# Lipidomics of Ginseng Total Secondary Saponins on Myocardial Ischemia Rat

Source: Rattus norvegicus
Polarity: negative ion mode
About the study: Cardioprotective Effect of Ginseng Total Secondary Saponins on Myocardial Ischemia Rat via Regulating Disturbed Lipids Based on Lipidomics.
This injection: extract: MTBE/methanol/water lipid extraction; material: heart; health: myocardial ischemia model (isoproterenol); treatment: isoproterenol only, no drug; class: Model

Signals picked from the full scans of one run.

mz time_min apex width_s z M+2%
723.502 3.31 1.2e4 5 1 -
713.474 3.31 4.3e3 4 - -
740.493 3.31 3.8e3 4 - -
853.577 3.40 3.4e3 4 - -
904.575 3.40 2.4e3 8 - -
826.559 3.42 5.4e3 7 - -
949.672 3.50 9.3e3 7 1 -
867.294 3.82 5.3e3 5 - -
713.474 3.91 2.0e3 15 - -
837.591 4.15 1.5e3 22 - -
949.673 4.88 1.2e3 13 - -
740.493 4.92 1.5e3 7 - -
853.576 4.95 1.2e3 8 - -
724.506 4.97 1.3e3 12 - -
740.494 5.23 1.7e3 10 - -
853.578 5.50 1.8e3 12 - -
740.493 5.63 2.5e3 10 - -
713.474 5.63 1.4e3 7 - -
842.248 5.66 5.2e3 19 1 -
685.287 5.66 2.2e3 9 - -
949.672 5.66 2.1e3 27 - -
713.473 5.88 1.3e3 8 - -
826.558 5.96 1.8e3 31 - -
949.673 6.10 2.1e3 24 - -
724.506 6.17 1.8e3 12 - -
764.178 6.25 1.8e3 11 - -
599.240 6.36 3.8e3 11 - -
767.198 6.41 2.9e3 14 - -
509.337 6.41 2.6e3 4 - -
575.240 6.50 7.1e3 10 - -
597.222 6.50 2.4e3 4 - -
766.195 6.52 6.1e3 24 - -
832.183 6.56 1.7e3 20 - -
601.245 6.59 1.3e4 10 - -
623.225 6.59 2.4e3 11 - -
1056.740 6.61 1.4e4 5 1 16
751.246 6.63 7.6e3 9 1 -
601.229 6.63 3.9e3 21 1 -
759.362 6.65 9.6e3 7 1 -
685.276 6.65 2.5e3 9 - -
601.384 6.72 1.2e3 13 - -
829.559 6.74 4.0e3 12 - -
895.188 6.74 2.3e3 14 - -
626.255 6.74 2.0e3 14 - -
601.084 6.74 1.1e3 8 - -
601.160 6.74 1.1e3 4 - -
601.111 6.74 1.0e3 15 - -
512.300 6.76 8.5e3 5 - -
966.663 6.76 7.7e3 12 1 -
649.255 6.76 7.1e3 11 1 -
681.196 6.76 2.5e3 11 - -
753.195 6.76 2.5e3 13 - -
685.208 6.78 3.6e3 19 1 -
828.570 6.78 2.0e3 10 - -
625.255 6.79 9.3e3 14 - -
759.212 6.79 9.0e3 14 1 -
975.660 6.79 7.0e3 7 1 -
433.236 6.79 2.4e3 8 - -
950.677 6.79 1.7e3 9 - -
671.236 6.79 9.7e2 7 - -
727.335 6.81 8.1e3 8 1 -
627.251 6.81 6.3e3 13 - -
1088.746 6.81 5.7e3 7 1 -
827.200 6.81 4.0e3 13 - -
639.211 6.81 2.6e3 10 - -
708.214 6.81 1.9e3 13 - -
601.374 6.81 1.1e3 12 - -
601.336 6.81 1.1e3 8 - -
686.233 6.83 3.3e3 13 - -
623.225 6.83 2.2e3 12 - -
849.565 6.83 1.8e3 19 - -
623.264 6.83 9.8e2 11 - -
602.248 6.85 4.6e3 8 - -
601.097 6.85 9.4e2 13 - -
654.303 6.92 8.6e3 5 - -
806.414 6.92 1.6e3 16 - -
609.221 6.94 4.3e3 14 - -
601.124 6.94 1.1e3 12 - -
587.240 6.96 1.3e4 14 1 -
512.300 6.98 1.4e4 7 1 -
610.316 6.98 1.8e3 7 - -
630.303 6.99 3.6e3 8 - -
734.168 6.99 2.4e3 33 - -
602.248 6.99 1.6e3 4 - -
623.226 6.99 9.2e2 13 - -
562.316 7.01 1.4e4 8 1 -
566.251 7.01 1.0e4 4 - -
759.362 7.01 7.0e3 7 1 -
791.491 7.01 4.4e3 32 1 -
634.238 7.01 4.3e3 4 - -
1100.529 7.01 3.5e3 4 - -
949.673 7.01 2.5e3 32 - -
663.292 7.03 5.3e3 9 - -
800.157 7.03 2.2e3 11 - -
522.263 7.05 5.0e3 4 - -
805.410 7.05 4.1e3 34 - -
731.264 7.07 6.2e3 4 - -
987.679 7.07 3.4e3 5 - -
711.276 7.09 3.9e3 5 - -
939.643 7.10 6.1e3 17 1 -
674.290 7.10 3.1e3 5 - -
1113.613 7.10 2.6e3 4 - -
755.264 7.12 1.4e4 7 1 -
618.318 7.12 5.1e3 5 1 -
823.252 7.12 4.4e3 5 - -
601.244 7.12 2.5e3 5 - -
645.285 7.12 1.9e3 5 - -
855.584 7.14 5.3e3 22 - -
838.595 7.14 2.4e3 16 - -
520.260 7.16 4.0e3 4 - -
714.477 7.18 1.1e4 29 - -
590.250 7.18 9.5e3 5 - -
636.255 7.18 6.1e3 4 - -
658.238 7.18 4.6e3 4 - -
736.480 7.18 2.1e3 15 - -
853.530 7.18 8.3e2 8 - -
542.251 7.19 5.0e3 7 - -
829.559 7.19 4.8e3 26 - -
577.256 7.19 4.2e3 9 - -
627.270 7.19 4.0e3 11 - -
450.263 7.19 3.9e3 3 - -
588.256 7.19 3.9e3 5 - -
849.565 7.19 2.6e3 16 - -
905.580 7.19 2.3e3 32 - -
612.255 7.21 7.2e3 5 - -
634.237 7.21 6.9e3 7 - -
918.495 7.21 3.7e3 25 - -
711.276 7.21 3.2e3 4 - -
481.258 7.21 1.9e3 8 - -
601.244 7.21 1.8e3 8 - -
413.279 7.21 1.3e3 14 - -
663.292 7.23 1.0e4 9 1 -
966.663 7.23 8.7e3 19 1 -
828.570 7.23 2.5e3 8 - -
826.537 7.23 1.4e3 4 - -
715.471 7.25 8.9e3 45 1 -
731.264 7.25 6.1e3 7 - -
904.575 7.25 3.8e3 35 - -
685.273 7.25 2.7e3 7 - -
830.565 7.25 1.8e3 4 - -
426.788 7.25 1.6e3 22 - -
755.264 7.29 1.1e4 7 1 -
674.289 7.29 4.5e3 7 - -
1112.609 7.29 4.2e3 4 - -
749.248 7.29 1.6e3 5 - -
606.302 7.30 1.3e4 7 1 -
569.272 7.32 1.2e4 7 - -
526.315 7.32 5.2e3 5 - -
568.258 7.32 4.5e3 5 - -
727.335 7.32 3.6e3 12 1 -
1102.723 7.32 1.3e3 5 - -
469.236 7.34 5.3e3 5 - -
713.291 7.34 3.1e3 4 - -
501.239 7.36 7.9e3 4 - -
612.253 7.36 2.6e3 8 - -
623.260 7.36 2.0e3 7 - -
569.228 7.36 1.7e3 5 - -
625.252 7.38 6.8e3 9 - -
566.250 7.38 6.6e3 7 - -
450.263 7.39 6.4e3 5 - -
748.305 7.41 1.2e4 5 - -
531.273 7.41 7.7e3 4 - -
629.320 7.41 6.2e3 4 - -
1199.651 7.43 1.3e4 5 - -
602.301 7.43 6.2e3 4 - -
622.288 7.43 3.3e3 4 - -
581.320 7.45 8.5e3 6 - -
552.309 7.45 8.2e3 6 1 62
621.304 7.45 6.3e3 6 - -
1131.618 7.45 5.3e3 4 - -
645.303 7.50 8.1e3 6 - -
1043.575 7.50 7.9e3 5 1 -
605.320 7.50 6.6e3 5 - -
578.301 7.50 6.4e3 5 - -
1068.575 7.50 5.1e3 7 - -
524.287 7.52 1.1e4 6 - -
525.271 7.52 8.0e3 4 - -
526.316 7.52 3.2e3 4 - -
1135.597 7.53 1.4e4 6 1 -
1050.605 7.53 9.5e3 4 1 -
533.804 7.53 7.2e3 5 - -
546.283 7.58 1.1e4 4 - -
570.283 7.60 1.0e4 7 - -
999.545 7.60 9.7e3 5 - -
512.781 7.60 7.4e3 5 - -
500.322 7.60 3.5e3 5 - -
500.238 7.60 3.5e3 8 - -
500.781 7.61 1.4e4 5 - -
1091.532 7.61 3.5e3 4 - -
504.309 7.63 1.1e4 7 - -
1087.597 7.63 1.0e4 5 1 -
621.303 7.65 1.0e4 6 - -
1020.586 7.65 5.2e3 5 - -
521.805 7.66 6.9e3 7 - -
715.469 7.66 4.9e3 8 - -
524.265 7.68 1.3e4 7 - -
1135.596 7.68 1.1e4 5 - -
524.302 7.68 4.3e3 12 - -
524.210 7.68 3.0e3 10 - -
524.328 7.68 2.6e3 6 - -
524.259 7.70 1.4e4 7 - -
1071.543 7.70 1.3e4 5 1 -
524.321 7.70 2.6e3 7 - -
524.333 7.70 2.6e3 6 - -
1026.605 7.71 8.4e3 4 - -
524.299 7.71 5.3e3 6 - -
476.271 7.75 1.5e4 8 - -
934.520 7.75 1.4e4 4 - -
1070.628 7.75 1.1e4 5 - -
1059.567 7.75 8.0e3 4 - -
953.493 7.76 1.4e4 4 - -
544.265 7.76 1.4e4 9 - -
980.532 7.76 8.7e3 12 - -
1018.516 7.78 1.1e4 4 1 -
563.239 7.78 1.0e4 7 - -
1054.540 7.78 9.9e3 6 - -
1022.551 7.79 1.2e4 5 - -
905.494 7.79 1.0e4 3 - -
471.754 7.81 9.7e3 5 - -
1014.582 7.81 7.1e3 10 - -
472.248 7.81 4.8e3 7 - -
1051.579 7.81 4.5e3 6 - -
1053.594 7.83 9.9e3 4 1 -
967.662 7.83 2.3e3 6 - -
515.239 7.84 1.3e4 9 - -
941.491 7.84 7.8e3 7 - -
971.610 7.84 5.5e3 7 - -
960.557 7.84 5.0e3 7 - -
484.268 7.84 3.3e3 14 - -
1034.570 7.86 1.1e4 4 1 -
471.245 7.86 1.1e4 11 - -
1046.591 7.86 1.0e4 4 1 -
480.309 7.86 9.3e3 6 - -
1149.756 7.86 6.9e3 7 - -
977.510 7.87 1.0e4 9 1 -
965.490 7.87 7.0e3 6 - -
953.512 7.87 5.9e3 7 1 -
1040.598 7.89 1.1e4 6 1 -
1006.539 7.89 1.0e4 8 - -
1028.619 7.89 9.4e3 5 - -
992.593 7.89 6.2e3 9 - -
931.502 7.89 4.5e3 5 - -
975.533 7.89 4.1e3 6 - -
942.494 7.89 3.0e3 6 - -
1046.627 7.89 2.6e3 6 - -
1052.619 7.91 1.2e4 5 1 -
559.286 7.91 1.1e4 7 - -
483.256 7.91 7.2e3 7 - -
682.333 7.91 6.4e3 5 - -
485.276 7.91 6.1e3 7 - -
989.532 7.91 6.1e3 6 - -
534.283 7.91 5.7e3 8 - -
1069.627 7.91 3.2e3 6 - -
958.538 7.92 1.2e4 7 - -
483.265 7.94 1.2e4 10 - -
588.252 7.94 5.5e3 4 - -
1002.563 7.96 8.8e3 5 - -
1032.554 7.96 7.2e3 12 - -
966.660 7.96 5.2e3 9 1 -
837.589 7.96 4.5e3 14 - -
570.280 7.96 3.6e3 5 - -
1075.576 7.98 4.9e3 4 - -
957.547 7.99 1.3e4 4 - -
662.267 7.99 4.8e3 5 - -
1041.564 8.01 1.4e4 5 1 -
645.262 8.01 7.0e3 5 - -
1054.635 8.01 5.2e3 5 - -
1037.558 8.01 3.1e3 5 - -
509.279 8.03 1.3e4 7 - -
535.284 8.03 7.9e3 6 - -
647.319 8.03 7.8e3 5 - -
1089.614 8.03 5.3e3 13 - -
1017.611 8.03 4.1e3 6 - -
676.304 8.04 1.3e4 6 - -
1007.561 8.04 9.4e3 8 1 -
509.311 8.04 4.9e3 5 - -
502.310 8.04 4.3e3 4 - -
509.251 8.04 4.0e3 5 - -
509.321 8.04 3.4e3 6 - -
557.320 8.06 1.1e4 6 - -
1085.678 8.06 8.0e3 5 - -
723.501 8.08 9.4e3 15 1 -
530.301 8.08 7.8e3 5 - -
566.321 8.08 5.7e3 8 - -
565.254 8.09 9.9e3 6 1 -
1015.597 8.11 1.2e4 5 1 -
584.298 8.11 8.2e3 6 - -
997.625 8.11 7.7e3 7 1 -
583.335 8.11 5.8e3 6 - -
567.328 8.11 4.2e3 8 - -
1155.682 8.11 3.4e3 6 - -
855.582 8.11 3.0e3 11 - -
509.174 8.11 1.2e3 13 - -
995.535 8.13 4.4e3 6 - -
955.579 8.14 8.9e3 5 - -
588.251 8.14 7.6e3 7 - -
486.812 8.14 7.5e3 4 - -
930.582 8.14 6.4e3 4 - -
1023.639 8.16 8.4e3 4 - -
566.381 8.16 4.2e3 7 - -
566.312 8.16 3.9e3 7 - -
566.394 8.16 2.7e3 6 - -
566.413 8.16 2.4e3 5 - -
510.236 8.16 1.6e3 8 - -
919.531 8.18 7.6e3 5 - -
569.353 8.18 5.7e3 7 - -
1099.627 8.19 6.3e3 4 - -
535.284 8.21 8.4e3 5 - -
955.527 8.23 9.1e3 5 - -
953.560 8.23 6.6e3 10 - -
524.277 8.23 6.4e3 11 - -
466.773 8.24 4.4e3 5 - -
509.344 8.24 3.0e3 19 - -
509.237 8.24 2.5e3 5 - -
897.525 8.26 1.1e4 4 - -
478.796 8.26 9.8e3 5 - -
473.267 8.26 5.8e3 6 - -
451.276 8.28 8.4e3 6 - -
552.309 8.28 7.1e3 7 - -
992.520 8.28 6.3e3 7 - -
503.297 8.28 4.2e3 12 - -
423.755 8.29 7.4e3 5 - -
1048.643 8.29 5.4e3 4 - -
559.226 8.29 5.2e3 9 - -
888.535 8.29 2.6e3 6 - -
848.482 8.29 2.2e3 5 - -
1067.628 8.31 1.1e4 11 1 -
510.282 8.31 1.0e4 8 - -
869.492 8.33 1.3e4 7 1 -
1101.755 8.33 1.1e4 10 1 -
1137.709 8.33 5.0e3 4 - -
472.299 8.33 4.3e3 3 - -
566.208 8.33 1.7e3 7 - -
583.335 8.34 1.0e4 5 - -
684.348 8.34 5.0e3 6 - -
829.557 8.34 3.4e3 40 - -
567.436 8.34 1.3e3 7 - -
702.320 8.36 1.1e4 5 - -
567.367 8.36 2.2e3 7 - -
1117.645 8.38 5.9e3 4 - -
556.316 8.38 4.1e3 5 - -
1018.615 8.38 3.6e3 4 - -
594.337 8.40 4.7e3 5 - -
546.270 8.40 2.7e3 7 - -
940.644 8.40 2.5e3 17 - -
999.604 8.40 2.3e3 8 - -
552.309 8.41 1.4e4 6 1 -
976.567 8.41 7.6e3 7 1 -
715.469 8.41 6.2e3 31 - -
528.290 8.41 4.7e3 6 - -
503.804 8.41 3.6e3 6 - -
959.646 8.43 1.2e4 6 1 -
1025.657 8.43 1.2e4 5 1 -
818.500 8.43 6.2e3 7 - -
791.488 8.43 5.4e3 6 - -
615.271 8.43 4.6e3 8 - -
1080.554 8.43 4.0e3 7 - -
479.290 8.45 1.4e4 5 - -
967.663 8.45 3.6e3 17 - -
660.348 8.45 3.3e3 4 - -
478.797 8.46 1.2e4 5 - -
1047.562 8.46 1.1e4 6 1 33
563.270 8.46 6.5e3 9 - -
608.250 8.46 4.8e3 4 - -
541.289 8.46 4.8e3 5 - -
915.585 8.46 3.2e3 4 - -
682.254 8.48 5.9e3 8 - -
536.252 8.48 4.7e3 5 - -
535.303 8.48 3.8e3 4 - -
471.251 8.48 3.2e3 5 - -
714.476 8.50 9.0e3 34 - -
438.299 8.50 8.5e3 6 - -
828.553 8.50 7.0e3 28 - -
939.581 8.50 2.6e3 4 - -
587.238 8.50 2.3e3 17 - -
988.642 8.50 2.3e3 6 - -
528.301 8.52 1.2e4 10 - -
950.549 8.52 1.2e4 9 1 -
504.309 8.52 6.3e3 6 - -
966.660 8.52 5.2e3 39 - -
523.282 8.52 4.9e3 5 - -
888.572 8.53 7.9e3 5 1 -
967.615 8.53 7.8e3 4 1 -
970.615 8.53 2.5e3 10 - -
664.283 8.55 9.1e3 8 - -
1079.608 8.55 7.9e3 5 - -
529.304 8.55 7.4e3 6 - -
586.314 8.55 5.6e3 6 - -
1068.552 8.55 4.9e3 5 - -
529.294 8.55 3.3e3 5 - -
954.585 8.55 3.2e3 8 - -
613.285 8.55 2.8e3 8 - -
1127.772 8.57 5.9e3 8 1 -
873.526 8.57 4.8e3 8 - -
989.510 8.57 4.1e3 5 - -
489.292 8.57 3.9e3 4 - -
986.572 8.57 3.5e3 7 - -
449.771 8.57 2.7e3 4 - -
449.262 8.59 1.2e4 10 1 16
585.241 8.59 1.2e4 8 1 -
